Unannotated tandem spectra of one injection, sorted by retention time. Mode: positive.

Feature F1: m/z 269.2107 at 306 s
105.0338 | 81; 107.0859 | 317; 109.1014 | 464; 111.0805 | 123; 117.0700 | 84; 119.0857 | 198; 121.1013 | 280; 123.1170 | 151; 125.0960 | 95; 127.1121 | 197; 131.0856 | 114; 133.1011 | 250; 135.1166 | 313; 137.0959 | 224; 141.0908 | 999; 145.1009 | 91; 149.1322 | 296; 151.1119 | 138; 153.1269 | 159; 155.1065 | 84; 159.1167 | 170; 165.1270 | 88; 205.1944 | 90; 209.1901 | 111; 215.1794 | 141; 233.1899 | 117; 251.2001 | 478; 269.2104 | 144

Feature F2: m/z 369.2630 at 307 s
105.0702 | 130; 107.0494 | 48; 107.0858 | 266; 109.1014 | 133; 113.0964 | 90; 119.0857 | 100; 121.1013 | 311; 125.0962 | 69; 131.0856 | 52; 133.1012 | 145; 135.1168 | 455; 145.1014 | 66; 147.1167 | 125; 149.1324 | 168; 151.1116 | 176; 159.1168 | 58; 161.1323 | 231; 163.1116 | 87; 175.1481 | 60; 177.1268 | 53; 179.1429 | 999; 235.1688 | 54; 241.1953 | 48; 259.2047 | 68; 277.2156 | 271; 308.2934 | 59; 351.2525 | 59; 369.2607 | 78

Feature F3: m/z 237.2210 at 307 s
107.0858 | 442; 109.0651 | 288; 109.1014 | 510; 111.0441 | 36; 111.0807 | 156; 111.1169 | 180; 121.1013 | 680; 123.1170 | 346; 125.0959 | 119; 135.1167 | 761; 137.1321 | 321; 139.1114 | 100; 145.1008 | 32; 149.0952 | 30; 149.1324 | 568; 151.1480 | 41; 153.0541 | 34; 153.1271 | 41; 163.1479 | 364; 167.1428 | 40; 177.1638 | 163; 181.1219 | 42; 191.1429 | 36; 191.1790 | 39; 195.1008 | 36; 219.1756 | 35; 219.2104 | 975; 237.2208 | 999

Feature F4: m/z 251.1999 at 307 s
105.0701 | 109; 107.0858 | 308; 109.1014 | 699; 111.0808 | 101; 119.0859 | 196; 121.1014 | 360; 123.0802 | 102; 123.1167 | 193; 125.0963 | 104; 127.1119 | 189; 131.0854 | 96; 133.1011 | 205; 135.1167 | 290; 137.0959 | 285; 141.0908 | 999; 145.1012 | 110; 149.0959 | 110; 149.1322 | 146; 151.1117 | 334; 159.1166 | 105; 173.1316 | 96; 191.1431 | 53; 191.1791 | 143; 195.1144 | 235; 215.1796 | 118; 233.1534 | 85; 233.1897 | 128; 251.2010 | 373

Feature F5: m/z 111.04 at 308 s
111.0442 | 455; 111.0806 | 999; 111.0919 | 184

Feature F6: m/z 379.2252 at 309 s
175.0153 | 999; 193.0258 | 338; 249.0882 | 225; 267.0989 | 10; 305.1512 | 16; 323.1604 | 14

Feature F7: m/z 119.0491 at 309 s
106.0416 | 35; 107.0493 | 43; 109.0650 | 382; 117.0701 | 13; 119.0492 | 999

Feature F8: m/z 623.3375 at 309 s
105.0700 | 6; 107.0856 | 13; 109.1012 | 10; 123.1169 | 12; 125.0960 | 37; 133.1008 | 10; 135.0800 | 9; 137.0957 | 10; 147.1167 | 9; 171.1012 | 9; 173.0963 | 8; 189.1117 | 35; 209.1146 | 257; 211.0939 | 161; 223.1302 | 12; 227.1274 | 108; 249.1085 | 9; 379.2075 | 8; 407.3287 | 10; 413.2514 | 29; 421.2240 | 8; 425.3397 | 13; 435.2347 | 440; 437.2140 | 236; 449.2478 | 10; 473.8249 | 8; 497.8372 | 6; 623.3381 | 999

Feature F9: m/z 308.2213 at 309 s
105.0339 | 14; 107.0857 | 83; 109.1016 | 31; 125.0961 | 97; 135.0806 | 60; 138.1275 | 49; 151.0967 | 11; 153.0909 | 46; 164.1067 | 313; 171.1013 | 10; 174.1269 | 13; 176.1433 | 17; 189.1116 | 35; 192.1380 | 999; 197.0124 | 44; 203.0591 | 14; 210.1481 | 29; 215.0225 | 17; 221.0699 | 28; 239.0794 | 12; 244.2053 | 11; 262.2169 | 85; 267.0520 | 16; 272.2007 | 17; 290.1788 | 19; 290.2109 | 444; 308.2238 | 33

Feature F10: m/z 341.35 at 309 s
105.0338 | 269; 109.1014 | 19; 127.1117 | 10; 163.0751 | 305; 211.0593 | 17; 296.2942 | 999; 341.3520 | 381

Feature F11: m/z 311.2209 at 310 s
105.0701 | 33; 107.0858 | 76; 109.0651 | 32; 109.1014 | 68; 111.0442 | 100; 119.0856 | 46; 121.1013 | 63; 123.0804 | 43; 125.0962 | 97; 131.0856 | 51; 133.1011 | 68; 135.0804 | 50; 135.1166 | 59; 137.0960 | 41; 145.1014 | 43; 147.1167 | 39; 149.0960 | 50; 149.1322 | 45; 151.1115 | 53; 153.0909 | 52; 153.1271 | 61; 159.1169 | 38; 167.1067 | 44; 177.1272 | 45; 229.1949 | 72; 247.2052 | 150; 275.2002 | 182; 293.2105 | 999

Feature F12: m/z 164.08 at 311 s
105.0338 | 359; 106.0371 | 708; 113.9638 | 77; 116.9664 | 16; 117.9663 | 38; 119.0489 | 62; 120.0526 | 216; 131.9744 | 10; 139.9822 | 62; 140.9820 | 196; 164.0787 | 999

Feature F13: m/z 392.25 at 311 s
105.0338 | 375; 149.0232 | 999; 150.0266 | 516; 163.0752 | 347; 167.0336 | 60; 168.0366 | 31; 195.0650 | 181; 351.1196 | 21; 392.2484 | 766

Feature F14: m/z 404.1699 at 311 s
105.0338 | 658; 109.1013 | 24; 121.1014 | 10; 125.0961 | 11; 135.1165 | 15; 149.0596 | 999; 177.0546 | 60; 221.0805 | 173

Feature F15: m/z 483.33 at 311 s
107.0858 | 71; 109.1016 | 61; 119.0856 | 57; 121.1013 | 65; 123.0805 | 490; 125.0961 | 271; 133.1015 | 28; 135.0805 | 51; 135.1167 | 28; 147.1163 | 49; 153.0907 | 67; 163.0752 | 77; 171.1013 | 71; 189.1122 | 241; 275.2012 | 55; 277.2162 | 74; 287.2004 | 84; 291.2308 | 70; 293.2113 | 84; 307.2260 | 63; 319.2269 | 60; 383.2946 | 193; 401.3044 | 466; 411.2891 | 276; 419.3149 | 305; 429.2994 | 999; 447.3088 | 502; 465.3219 | 150

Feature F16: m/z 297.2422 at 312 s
105.0701 | 203; 107.0858 | 740; 109.1014 | 992; 111.0805 | 331; 119.0858 | 240; 121.1013 | 999; 123.1169 | 569; 125.0965 | 344; 131.0856 | 260; 133.1010 | 308; 135.0804 | 248; 135.1168 | 900; 137.1324 | 464; 139.1115 | 230; 141.1273 | 249; 147.1164 | 264; 149.0959 | 316; 149.1325 | 706; 155.1429 | 217; 159.1163 | 242; 163.1115 | 220; 163.1481 | 212; 173.1320 | 252; 195.1376 | 207; 233.2257 | 280; 243.2106 | 465; 261.2209 | 587; 279.2311 | 807

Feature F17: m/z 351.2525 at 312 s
105.0702 | 202; 107.0858 | 365; 109.0650 | 102; 109.1014 | 329; 113.0600 | 112; 119.0856 | 167; 121.1012 | 175; 123.1167 | 86; 125.0961 | 165; 133.1011 | 311; 135.0803 | 83; 135.1168 | 158; 145.1010 | 70; 147.1165 | 245; 149.0596 | 82; 149.1325 | 122; 151.1115 | 999; 161.1322 | 259; 165.1271 | 147; 171.1168 | 112; 175.1483 | 84; 179.1428 | 117; 207.1382 | 69; 231.2104 | 130; 249.2206 | 121; 259.2053 | 96; 277.2157 | 584; 351.2514 | 109

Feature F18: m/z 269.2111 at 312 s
100.9888 | 136; 107.0858 | 605; 109.1014 | 525; 113.0965 | 141; 119.0857 | 146; 121.0651 | 191; 121.1013 | 742; 123.1170 | 520; 125.0962 | 912; 127.1119 | 210; 131.0856 | 174; 133.1013 | 183; 135.0805 | 471; 135.1168 | 542; 137.0960 | 160; 141.1273 | 999; 149.0957 | 256; 149.1323 | 280; 155.1074 | 258; 155.1429 | 418; 159.1165 | 221; 169.1225 | 145; 191.1790 | 204; 205.1947 | 432; 215.1798 | 414; 223.2054 | 733; 233.1896 | 481; 251.2004 | 725

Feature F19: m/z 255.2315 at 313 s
101.0598 | 72; 107.0858 | 588; 109.1014 | 484; 111.0807 | 237; 111.1169 | 223; 113.0600 | 32; 113.0963 | 35; 115.0756 | 131; 121.1013 | 863; 123.1170 | 276; 125.0962 | 387; 125.1325 | 29; 127.1120 | 38; 129.0908 | 69; 135.1167 | 999; 137.1327 | 178; 139.1115 | 402; 149.1324 | 775; 151.1486 | 42; 153.1272 | 296; 163.1480 | 574; 167.1429 | 174; 177.1633 | 183; 181.1584 | 153; 195.1745 | 36; 209.1893 | 43; 219.2104 | 736; 237.2212 | 203

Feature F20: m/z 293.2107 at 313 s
105.0700 | 107; 107.0858 | 201; 109.0652 | 116; 109.1014 | 160; 119.0856 | 132; 121.1012 | 172; 123.0805 | 136; 125.0962 | 400; 131.0854 | 130; 133.1011 | 140; 135.0802 | 122; 135.1165 | 133; 137.0959 | 148; 139.1116 | 110; 145.1012 | 146; 149.0959 | 325; 151.1117 | 324; 159.1165 | 128; 163.1114 | 242; 165.1274 | 183; 177.1273 | 236; 179.1427 | 233; 223.1320 | 155; 229.1953 | 109; 247.2048 | 281; 257.1893 | 149; 275.2001 | 500; 293.2102 | 999

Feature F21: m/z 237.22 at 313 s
105.0702 | 29; 107.0859 | 312; 109.0650 | 38; 109.1014 | 450; 111.0441 | 28; 111.0808 | 142; 111.1169 | 172; 113.0601 | 30; 113.0965 | 29; 121.1013 | 719; 123.1168 | 398; 125.0594 | 75; 125.0959 | 86; 135.1168 | 693; 137.1328 | 203; 139.1118 | 103; 149.1324 | 517; 153.1275 | 32; 163.1480 | 344; 167.1058 | 31; 177.1630 | 140; 191.0583 | 33; 191.1797 | 92; 209.1900 | 33; 219.1381 | 33; 219.1758 | 36; 219.2105 | 834; 237.2208 | 999

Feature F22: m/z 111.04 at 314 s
109.1610 | 999

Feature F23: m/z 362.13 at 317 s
105.0338 | 999; 106.0371 | 78; 107.0397 | 16; 163.0752 | 452; 164.0786 | 178; 165.0808 | 105; 179.0014 | 34; 197.0119 | 148; 215.0225 | 47; 237.0428 | 19; 341.0693 | 36; 359.0799 | 22

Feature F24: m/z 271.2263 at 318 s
105.0701 | 38; 107.0858 | 164; 109.1014 | 999; 111.1171 | 352; 119.0855 | 95; 121.1013 | 357; 123.1169 | 451; 125.0962 | 41; 125.1326 | 36; 129.1270 | 42; 133.1009 | 230; 135.1167 | 403; 137.1323 | 238; 139.1114 | 41; 141.0918 | 36; 147.1165 | 203; 149.1320 | 130; 151.1116 | 103; 151.1479 | 137; 155.1063 | 39; 161.1320 | 196; 165.1267 | 75; 175.1482 | 42; 207.2103 | 256; 217.1947 | 241; 225.2200 | 80; 235.2048 | 122; 271.2274 | 165

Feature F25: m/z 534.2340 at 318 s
105.0338 | 999; 106.0370 | 127; 113.0600 | 33; 125.0961 | 14; 149.0596 | 626; 163.0752 | 506; 164.0786 | 122; 179.0018 | 22; 189.1117 | 34; 193.0861 | 78; 197.0118 | 82; 213.1127 | 32; 215.0221 | 22; 227.1280 | 80; 311.2215 | 69; 341.0678 | 29; 359.0794 | 26; 362.1272 | 24; 363.1293 | 10; 371.2432 | 29; 373.1837 | 12; 381.1016 | 36; 382.1043 | 22; 399.1111 | 30; 400.1141 | 23; 503.1367 | 510; 504.1404 | 475; 505.1428 | 130

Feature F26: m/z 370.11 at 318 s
105.0338 | 999; 106.0371 | 32; 130.9790 | 27; 150.9840 | 17; 163.0752 | 525; 164.0787 | 24; 182.9739 | 20; 200.9843 | 10; 209.0256 | 12; 212.9844 | 13; 235.0048 | 93; 253.0154 | 132; 278.2189 | 13; 311.0573 | 12; 317.0099 | 29; 339.0319 | 15; 357.0415 | 72

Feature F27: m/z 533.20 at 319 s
105.0338 | 999; 106.0370 | 24; 163.0752 | 575; 164.0784 | 23; 179.0012 | 22; 197.0118 | 92; 209.0645 | 14; 215.0228 | 26; 237.0436 | 11; 295.0848 | 17; 341.0688 | 40; 359.0792 | 26; 362.1266 | 82; 381.1003 | 51; 399.1113 | 51; 503.1369 | 950; 504.1411 | 97; 521.1494 | 25

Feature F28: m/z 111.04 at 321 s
111.0443 | 457; 111.0808 | 999; 111.0920 | 322

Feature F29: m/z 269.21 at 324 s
105.0703 | 89; 107.0859 | 432; 109.1014 | 415; 111.0443 | 75; 111.0809 | 86; 119.0857 | 83; 121.1013 | 999; 123.0807 | 90; 123.1169 | 354; 131.0853 | 104; 133.1012 | 130; 135.0804 | 99; 135.1168 | 652; 137.1324 | 81; 147.1166 | 90; 149.1324 | 281; 151.1115 | 73; 155.1425 | 164; 157.0131 | 107; 159.1164 | 134; 161.1326 | 67; 163.1480 | 106; 173.1321 | 81; 205.1950 | 646; 215.1791 | 304; 223.2055 | 281; 233.1898 | 235; 251.2002 | 88

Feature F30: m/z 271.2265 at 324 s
105.0702 | 105; 107.0859 | 302; 109.1015 | 491; 111.1171 | 236; 113.0963 | 999; 119.0859 | 149; 121.1013 | 315; 123.1168 | 350; 133.1011 | 315; 135.1167 | 224; 137.0960 | 104; 137.1325 | 229; 139.1114 | 68; 141.1273 | 69; 147.1167 | 250; 149.1324 | 73; 151.1116 | 108; 151.1479 | 180; 153.1270 | 102; 161.1322 | 233; 165.1272 | 117; 175.1479 | 92; 179.1429 | 86; 207.2106 | 185; 217.1949 | 414; 225.2206 | 224; 235.2059 | 167; 271.2285 | 139

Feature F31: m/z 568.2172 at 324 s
105.0337 | 127; 149.0595 | 999; 193.0857 | 141

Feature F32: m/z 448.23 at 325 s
105.0338 | 344; 149.0596 | 570; 163.0752 | 999

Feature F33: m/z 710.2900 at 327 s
105.0338 | 144; 106.0372 | 32; 163.0751 | 157; 164.0788 | 41; 243.0991 | 17; 244.1021 | 16; 365.1356 | 518; 366.1389 | 999; 367.1414 | 946; 368.1440 | 473; 450.2159 | 11

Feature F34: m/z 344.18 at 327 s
105.0338 | 999; 106.0371 | 526; 163.0752 | 959; 164.0786 | 953

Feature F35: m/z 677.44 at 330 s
100.0781 | 23; 104.0780 | 26; 104.0849 | 26; 105.0337 | 149; 105.0702 | 33; 109.1015 | 37; 120.9179 | 24; 125.0961 | 31; 133.0855 | 52; 135.0806 | 27; 135.1169 | 43; 163.0750 | 216; 209.1182 | 30; 227.1278 | 36; 335.1625 | 34; 335.2193 | 120; 352.1859 | 28; 353.1786 | 34; 365.1354 | 999; 416.2145 | 31; 617.4208 | 167

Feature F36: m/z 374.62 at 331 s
105.0337 | 999; 106.0370 | 78; 163.0751 | 482; 164.0785 | 61; 177.0909 | 20; 220.9922 | 34; 243.0119 | 19; 261.0233 | 126; 262.0249 | 27; 275.0388 | 75; 276.0395 | 12; 301.0543 | 103; 302.0571 | 25; 319.0650 | 79; 320.0665 | 16

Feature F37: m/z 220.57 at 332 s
105.0338 | 999; 106.0370 | 16; 163.0751 | 246; 179.0011 | 51; 197.0119 | 209; 215.0223 | 69

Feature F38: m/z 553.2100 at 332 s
105.0336 | 6; 163.0752 | 9; 233.0777 | 26; 243.0995 | 6; 333.0938 | 348; 361.1248 | 10; 373.1255 | 10; 431.1670 | 298; 553.2037 | 999

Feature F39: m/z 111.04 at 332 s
104.5734 | 999

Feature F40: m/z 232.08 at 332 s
105.0338 | 999; 106.0371 | 26; 160.9903 | 20; 163.0751 | 78; 179.0013 | 118; 197.0119 | 575; 198.0153 | 17; 215.0224 | 204

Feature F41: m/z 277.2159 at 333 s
105.0702 | 421; 107.0858 | 700; 109.0650 | 211; 109.1014 | 417; 119.0858 | 354; 121.1012 | 434; 123.1170 | 153; 125.0961 | 234; 129.0697 | 102; 131.0855 | 118; 133.1012 | 524; 135.1166 | 282; 147.1168 | 437; 149.1322 | 215; 151.1116 | 999; 157.1011 | 104; 161.1325 | 306; 163.1479 | 114; 165.1271 | 344; 171.1163 | 170; 175.1481 | 159; 179.1429 | 176; 197.0120 | 153; 231.2107 | 188; 241.1944 | 128; 249.2210 | 99; 259.2057 | 141; 277.2158 | 919

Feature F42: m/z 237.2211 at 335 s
107.0859 | 349; 109.1014 | 526; 111.0806 | 128; 111.1171 | 136; 113.0965 | 56; 121.1013 | 689; 123.1170 | 326; 125.0960 | 64; 133.1007 | 29; 135.1168 | 786; 137.1322 | 252; 139.1118 | 102; 149.0956 | 48; 149.1325 | 518; 151.1479 | 63; 153.1269 | 55; 163.1478 | 355; 164.0961 | 51; 173.1012 | 58; 177.1634 | 153; 181.1000 | 41; 182.1061 | 45; 195.1174 | 37; 214.0825 | 111; 219.1750 | 48; 219.2106 | 901; 232.0929 | 109; 237.2210 | 999

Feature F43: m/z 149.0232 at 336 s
105.0338 | 312; 111.0441 | 15; 121.0285 | 150; 149.0232 | 999

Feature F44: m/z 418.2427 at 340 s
123.0076 | 95; 141.0181 | 398; 159.0287 | 475; 169.0130 | 666; 187.0236 | 999; 197.0079 | 29; 197.0809 | 33; 215.0184 | 338; 215.0902 | 10; 225.0754 | 84; 243.0861 | 81; 271.0808 | 63; 299.1478 | 20

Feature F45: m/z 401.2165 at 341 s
113.0235 | 22; 115.0392 | 15; 123.0077 | 245; 141.0181 | 862; 143.0339 | 10; 151.0023 | 19; 159.0287 | 706; 169.0130 | 932; 187.0236 | 999; 197.0078 | 28; 197.0805 | 41; 215.0184 | 136; 215.0907 | 12; 225.0755 | 37; 243.0860 | 24

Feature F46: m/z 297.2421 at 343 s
105.0705 | 32; 107.0858 | 107; 109.1014 | 488; 113.0962 | 32; 119.0860 | 54; 121.1013 | 135; 123.1169 | 258; 125.0962 | 86; 127.1119 | 143; 131.0855 | 45; 133.1012 | 59; 135.1168 | 176; 137.1324 | 80; 147.1167 | 61; 149.1324 | 66; 153.1273 | 78; 155.1429 | 105; 159.1163 | 31; 161.1325 | 44; 163.1480 | 34; 167.1428 | 37; 169.1221 | 999; 173.1322 | 63; 243.2100 | 40; 251.2363 | 42; 261.2208 | 73; 279.2315 | 209; 297.2411 | 43

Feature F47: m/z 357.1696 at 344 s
105.0338 | 577; 105.0701 | 26; 109.0649 | 18; 119.0492 | 810; 147.0804 | 33; 149.0596 | 75; 163.0751 | 789; 177.0908 | 999; 191.1064 | 97

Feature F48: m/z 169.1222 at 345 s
105.0701 | 42; 107.0858 | 150; 109.0649 | 27; 109.1014 | 76; 111.0443 | 9; 113.0598 | 156; 123.0802 | 10; 123.1170 | 64; 125.0958 | 6; 127.0752 | 43; 132.1304 | 5; 133.1012 | 56; 151.0744 | 6; 151.1117 | 108; 169.1221 | 999

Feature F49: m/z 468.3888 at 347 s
107.0706 | 15; 111.1168 | 49; 113.1325 | 32; 117.0911 | 49; 131.0703 | 13; 133.0859 | 999; 151.0960 | 29; 169.1947 | 29; 177.1120 | 206; 195.1227 | 47; 239.1482 | 40; 283.1749 | 118; 432.3188 | 13; 447.3466 | 16

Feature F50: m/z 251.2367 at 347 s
107.0857 | 63; 109.1014 | 390; 111.1168 | 11; 121.1014 | 197; 123.1170 | 68; 135.1168 | 96; 141.1273 | 108; 149.1318 | 38; 151.1478 | 118; 153.1271 | 64; 163.1473 | 10; 169.1585 | 999; 183.1741 | 35; 233.2255 | 32; 251.2365 | 527

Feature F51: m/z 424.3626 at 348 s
107.0707 | 16; 111.1172 | 39; 113.1328 | 12; 117.0911 | 35; 125.0600 | 11; 133.0859 | 999; 151.0962 | 103; 169.1948 | 17; 177.1119 | 143; 195.1225 | 79; 239.1487 | 223; 265.2522 | 12; 301.1412 | 45; 302.1443 | 105; 401.1664 | 132; 419.1764 | 41

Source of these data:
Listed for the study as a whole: Homo sapiens, Felis catus
Acquired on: qExactive
Method: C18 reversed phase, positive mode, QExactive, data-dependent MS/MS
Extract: 70% methanol swab extract
Study: Fermentation Festival Samples GNPS
